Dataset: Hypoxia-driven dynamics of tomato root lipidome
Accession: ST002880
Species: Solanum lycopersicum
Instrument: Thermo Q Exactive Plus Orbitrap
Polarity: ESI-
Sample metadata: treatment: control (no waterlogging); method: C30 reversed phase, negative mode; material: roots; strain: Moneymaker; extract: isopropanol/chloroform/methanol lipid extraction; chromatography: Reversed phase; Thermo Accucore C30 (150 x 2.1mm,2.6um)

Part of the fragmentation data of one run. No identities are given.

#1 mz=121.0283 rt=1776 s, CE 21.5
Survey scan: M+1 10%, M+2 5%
strong (>30%): 121.0282
weak (<5%): 53.0016 92.0051 94.0282

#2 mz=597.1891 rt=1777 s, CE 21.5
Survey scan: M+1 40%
strong (>30%): 115.9194 158.9745
medium (5-30%): 100.9321 112.9845
weak (<5%): 407.2260

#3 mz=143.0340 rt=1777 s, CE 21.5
strong (>30%): 61.9869 71.0809 71.0856 71.0889 73.9321 99.0435 113.9248 118.8869 143.0336

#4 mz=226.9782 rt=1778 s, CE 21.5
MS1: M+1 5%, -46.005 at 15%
strong (>30%): 112.9842
medium (5-30%): 68.9942

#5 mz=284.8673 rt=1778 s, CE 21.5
strong (>30%): 252.8770
medium (5-30%): 112.9840 158.8893

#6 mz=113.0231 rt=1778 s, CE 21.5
strong (>30%): 68.9943

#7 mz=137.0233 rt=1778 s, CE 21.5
strong (>30%): 93.0332 137.0233
medium (5-30%): 51.9589 93.0445 108.0200

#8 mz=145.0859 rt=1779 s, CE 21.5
strong (>30%): 100.9322 115.9194
medium (5-30%): 83.0488 99.0800 99.9244 101.0595 101.9322 116.9195 145.0859
weak (<5%): 116.9268

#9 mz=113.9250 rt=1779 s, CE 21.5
strong (>30%): 68.9943 69.9976
medium (5-30%): 57.0331 59.0487 71.0828 113.9249
weak (<5%): 71.0868

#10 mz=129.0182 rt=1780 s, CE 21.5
strong (>30%): 85.0280 101.0232 129.0177
medium (5-30%): 99.9243

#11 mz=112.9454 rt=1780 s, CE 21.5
strong (>30%): 68.9943

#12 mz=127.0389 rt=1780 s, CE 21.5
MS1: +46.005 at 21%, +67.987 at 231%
strong (>30%): 83.0487 127.0387
medium (5-30%): 55.0174 65.9451 99.0076

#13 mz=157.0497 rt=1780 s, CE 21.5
strong (>30%): 98.9378 113.0595 113.9249
medium (5-30%): 89.0229 157.0497
weak (<5%): 85.0643 114.9330 129.0542

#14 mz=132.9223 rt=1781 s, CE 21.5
strong (>30%): 115.9194
medium (5-30%): 71.0760 100.9322 132.9223
weak (<5%): 116.9193

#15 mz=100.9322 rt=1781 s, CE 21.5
strong (>30%): 100.9322
weak (<5%): 57.0331 62.9485 97.9058

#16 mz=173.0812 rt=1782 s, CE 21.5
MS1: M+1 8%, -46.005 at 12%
strong (>30%): 111.0803 173.0812
medium (5-30%): 59.0123 70.0599 78.9530 112.9843 129.8782
weak (<5%): 76.9572 112.0834 127.1118 128.8800 129.0549 129.0909 145.0859

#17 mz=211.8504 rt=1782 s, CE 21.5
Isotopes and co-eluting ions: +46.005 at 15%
strong (>30%): 179.8585 180.8584
medium (5-30%): 211.8486
weak (<5%): 118.9230

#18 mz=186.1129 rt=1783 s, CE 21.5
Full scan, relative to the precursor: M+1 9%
strong (>30%): 125.0959 186.1128
medium (5-30%): 142.8967 158.8921
weak (<5%): 70.9349 70.9391

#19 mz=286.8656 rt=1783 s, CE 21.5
strong (>30%): 254.8754
medium (5-30%): 112.9841 160.8877 254.9023 286.8672
weak (<5%): 255.8770

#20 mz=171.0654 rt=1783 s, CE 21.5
strong (>30%): 76.9562 112.9843 127.0752 171.0657
medium (5-30%): 68.9942 74.9605 109.0647 111.0806 127.1113 139.8915
weak (<5%): 62.0937 97.0633

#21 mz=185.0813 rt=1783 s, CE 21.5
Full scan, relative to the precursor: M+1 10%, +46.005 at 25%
strong (>30%): 125.0958 140.8988 141.0909 156.8940 185.0808
medium (5-30%): 97.0645 115.0122 123.0803 138.8894

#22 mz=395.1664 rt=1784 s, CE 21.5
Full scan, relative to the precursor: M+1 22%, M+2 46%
strong (>30%): 112.1233 233.1658 308.7113 359.1925

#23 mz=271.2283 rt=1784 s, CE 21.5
strong (>30%): 112.9843 271.2281
weak (<5%): 68.9942 71.0850

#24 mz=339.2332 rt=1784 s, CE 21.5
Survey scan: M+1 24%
strong (>30%): 339.2332
weak (<5%): 163.1116

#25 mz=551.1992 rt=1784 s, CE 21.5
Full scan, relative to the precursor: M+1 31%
strong (>30%): 112.9843
medium (5-30%): 68.9943

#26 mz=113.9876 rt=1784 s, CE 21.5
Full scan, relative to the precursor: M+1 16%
strong (>30%): 68.9943 69.9976
medium (5-30%): 70.0903 70.0945 113.9877
weak (<5%): 59.0486

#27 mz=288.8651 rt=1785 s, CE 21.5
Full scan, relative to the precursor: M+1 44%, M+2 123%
strong (>30%): 256.8751
medium (5-30%): 162.8872
weak (<5%): 71.0124

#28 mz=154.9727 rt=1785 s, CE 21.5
strong (>30%): 112.9843
medium (5-30%): 58.9900 60.9856 68.9942

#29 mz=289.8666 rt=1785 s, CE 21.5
strong (>30%): 257.8765
medium (5-30%): 163.8883
weak (<5%): 257.9041

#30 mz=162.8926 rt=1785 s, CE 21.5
strong (>30%): 162.8927
medium (5-30%): 119.0488
weak (<5%): 58.9011 118.9913 119.0123 135.8567
